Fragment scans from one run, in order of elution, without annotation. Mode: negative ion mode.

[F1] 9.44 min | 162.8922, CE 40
53.9415 1, 68.9943 1, 91.0173 1, 92.9943 9, 116.9197 2, 118.9236 1, 118.9916 2, 119.0492 1, 121.0388 1, 135.0442 1, 142.9237 1, 142.9917 4, 145.8896 6, 162.8926 100

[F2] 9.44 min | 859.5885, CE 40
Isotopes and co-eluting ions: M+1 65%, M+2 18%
78.9575 2, 99.9242 2, 100.9321 3, 115.9194 100, 116.9272 3, 158.9745 26, 357.3359 2

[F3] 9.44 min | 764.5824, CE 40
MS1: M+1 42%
61.9868 15, 78.9576 13, 156.0532 4, 220.8335 4, 247.9253 5, 254.1963 4, 255.2330 100, 292.1776 4, 349.3521 4, 454.0183 4, 465.5232 4, 466.3298 5, 585.8746 4, 704.5594 43

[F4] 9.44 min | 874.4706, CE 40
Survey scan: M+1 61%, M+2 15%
61.9866 10, 78.9575 100, 99.9244 40, 115.9193 18, 141.9587 9, 179.8913 28, 180.8994 7, 196.8942 51, 267.2711 19, 403.2595 14, 530.2315 30, 814.4246 12, 870.4481 9, 874.4670 32

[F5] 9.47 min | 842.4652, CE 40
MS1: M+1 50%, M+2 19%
78.9575 100, 99.9243 23, 115.9194 21, 141.9588 14, 152.9943 13, 179.8908 18, 196.8945 27, 279.2329 19, 283.2655 34, 327.2331 19, 774.5458 12, 782.4191 14, 824.4531 10, 842.4680 57

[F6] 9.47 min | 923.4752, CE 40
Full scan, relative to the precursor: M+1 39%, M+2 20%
74.0028 6, 78.9575 100, 139.9065 16, 187.8930 11, 267.2696 8, 464.3160 11, 521.2363 14, 523.2484 20, 535.5391 6, 539.2410 29, 567.2402 44, 592.4766 7, 831.4628 16, 838.2072 7

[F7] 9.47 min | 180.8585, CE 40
68.9942 2, 79.9558 2, 92.9925 2, 108.9899 1, 130.9909 1, 132.9898 1, 136.9823 2, 139.0757 1, 140.9949 1, 160.9852 1, 161.0007 2, 163.8868 7, 164.8947 3, 180.8584 100

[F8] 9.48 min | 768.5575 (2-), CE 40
140.0108 5, 196.0371 5, 279.2325 51, 281.2480 23, 283.2638 4, 303.2340 7, 304.2359 7, 305.2402 4, 307.2638 53, 309.2798 100, 350.0818 3, 768.5548 83, 1332.6981 3, 1357.9905 5

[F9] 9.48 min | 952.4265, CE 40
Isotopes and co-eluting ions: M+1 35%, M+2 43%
78.9574 54, 116.9272 7, 121.9998 5, 145.8890 8, 146.8973 6, 162.8922 24, 177.8794 6, 225.8582 9, 241.8611 9, 242.8601 48, 257.8477 9, 487.1947 5, 592.1940 20, 920.4370 100

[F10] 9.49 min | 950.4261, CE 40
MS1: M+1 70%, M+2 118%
78.9574 68, 105.0006 5, 143.8984 5, 144.8965 8, 159.8931 14, 160.8916 25, 175.8795 8, 186.9077 5, 223.8564 6, 239.8611 16, 240.8597 40, 255.8464 8, 590.1955 16, 918.4363 100

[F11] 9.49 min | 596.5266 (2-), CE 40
87.8492 8, 113.7580 8, 171.0317 8, 197.6516 7, 200.9854 7, 237.2243 9, 251.2380 10, 268.2663 8, 294.2807 28, 324.8320 7, 507.8530 8, 550.4449 12, 550.5223 100, 1136.7325 9

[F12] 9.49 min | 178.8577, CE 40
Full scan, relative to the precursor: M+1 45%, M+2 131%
53.0515 1, 90.9963 1, 92.9942 3, 112.1060 1, 112.1328 1, 130.9919 1, 134.9869 1, 151.1667 1, 158.9863 1, 159.0045 2, 161.8847 15, 162.8923 8, 178.8577 100

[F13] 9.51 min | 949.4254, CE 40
78.9575 60, 143.8977 10, 158.8918 9, 159.8930 28, 174.8801 12, 222.8587 6, 238.8599 14, 239.8604 49, 254.8470 8, 267.2680 5, 589.1944 17, 613.4349 6, 917.2653 9, 917.4368 100

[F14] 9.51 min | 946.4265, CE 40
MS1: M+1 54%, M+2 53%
78.9575 63, 139.8908 9, 140.8989 14, 156.8934 44, 171.8815 10, 181.9258 8, 219.8582 7, 236.8612 74, 251.8484 9, 267.2716 8, 397.0638 7, 586.1971 19, 914.2705 8, 914.4382 100

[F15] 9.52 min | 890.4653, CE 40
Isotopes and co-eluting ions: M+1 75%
78.9575 100, 99.9244 13, 115.9198 12, 116.9271 27, 177.9126 13, 179.8911 32, 180.8994 20, 196.8779 12, 196.8941 53, 219.9223 9, 487.1955 10, 530.2354 82, 737.8035 9, 858.4750 11

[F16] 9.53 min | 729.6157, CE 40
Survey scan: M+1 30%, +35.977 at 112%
63.9841 62, 78.9575 71, 85.0952 75, 251.1713 72, 505.5538 100, 535.0930 74, 610.4961 78

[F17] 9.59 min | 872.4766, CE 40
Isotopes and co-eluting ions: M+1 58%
78.9575 100, 96.9586 21, 97.9299 35, 113.9249 15, 121.0462 10, 177.8969 36, 178.9042 12, 194.9001 43, 236.0330 10, 267.2685 25, 403.2636 22, 528.2330 20, 812.4268 19, 872.4731 29

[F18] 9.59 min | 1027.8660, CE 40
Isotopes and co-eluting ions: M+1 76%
73.5572 56, 302.3059 66, 981.8529 100

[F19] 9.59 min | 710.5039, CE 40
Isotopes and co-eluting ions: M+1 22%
115.9193 100, 125.0091 7, 158.9745 20, 316.0477 6, 371.2432 8, 464.9305 7, 584.9885 7

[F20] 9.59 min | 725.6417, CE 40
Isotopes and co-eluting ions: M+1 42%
51.0371 23, 159.8926 100, 313.0117 30, 381.8675 28, 538.0207 33

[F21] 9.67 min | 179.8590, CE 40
55.4248 1, 68.1095 1, 70.8401 1, 86.5002 1, 90.8021 1, 120.1631 1, 162.2230 1, 174.3278 1, 179.8584 100

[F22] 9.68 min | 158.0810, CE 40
58.0283 22, 98.0597 5, 99.9243 4, 100.9323 3, 114.0911 6, 115.9194 100, 116.0704 26, 116.9273 5, 140.0705 7, 141.8893 3, 158.0813 12

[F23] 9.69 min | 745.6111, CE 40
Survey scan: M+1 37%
75.9961 55, 95.0060 52, 120.8343 56, 295.8022 55, 298.2665 65, 378.4634 53, 559.0668 65, 699.6052 100, 729.5901 70

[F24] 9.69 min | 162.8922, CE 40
54.0319 1, 61.9870 1, 64.0456 1, 68.9943 1, 92.9943 9, 94.9927 1, 116.9195 3, 118.9241 1, 118.9917 2, 119.0488 1, 135.0443 1, 142.9916 4, 145.8898 7, 162.8927 100

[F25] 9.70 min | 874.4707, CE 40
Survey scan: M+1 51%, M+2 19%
78.9575 100, 99.9242 35, 115.9192 22, 179.8920 35, 196.8945 32, 212.0232 7, 267.2694 10, 322.7392 8, 343.1986 7, 350.3128 7, 403.2642 9, 530.2336 22, 814.4222 14, 874.4688 26

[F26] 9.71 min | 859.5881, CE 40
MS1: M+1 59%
115.9194 100, 116.9271 3, 158.9747 24

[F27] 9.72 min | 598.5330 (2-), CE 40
86.3658 36, 91.2300 32, 102.9188 38, 184.3505 36, 223.8489 34, 255.2182 34, 306.4652 36, 552.5258 100, 685.6087 38

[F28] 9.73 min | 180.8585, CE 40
68.9940 3, 79.9558 4, 92.9923 6, 94.9924 2, 115.9190 2, 116.9939 2, 132.9895 4, 136.9824 8, 140.9946 2, 160.9854 2, 161.0008 4, 163.8866 11, 164.8951 6, 180.8584 100

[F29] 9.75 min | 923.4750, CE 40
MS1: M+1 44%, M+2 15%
78.9575 100, 83.9931 11, 139.9070 13, 155.9021 17, 181.8650 14, 268.7708 15, 302.8591 13, 381.2318 12, 523.2477 24, 539.2462 18, 567.2390 47, 831.4608 26

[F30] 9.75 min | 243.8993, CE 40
61.9868 84, 69.9758 2, 99.9243 16, 100.9247 6, 115.9195 22, 116.9274 3, 158.8922 7, 158.9745 3, 159.8930 100, 161.8935 3, 197.9055 15, 199.8506 2, 200.8504 20, 243.8992 14

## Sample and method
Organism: Mus musculus
Mass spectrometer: Thermo Q Exactive Plus Orbitrap
Method: negative ion mode, reversed phase C18
Treatment: sham surgery (control)
Time: 8 weeks post-surgery
Material: heart
Genotype: Fgf21 floxed control (wild type)
Sample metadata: surgery: Sham
Dataset: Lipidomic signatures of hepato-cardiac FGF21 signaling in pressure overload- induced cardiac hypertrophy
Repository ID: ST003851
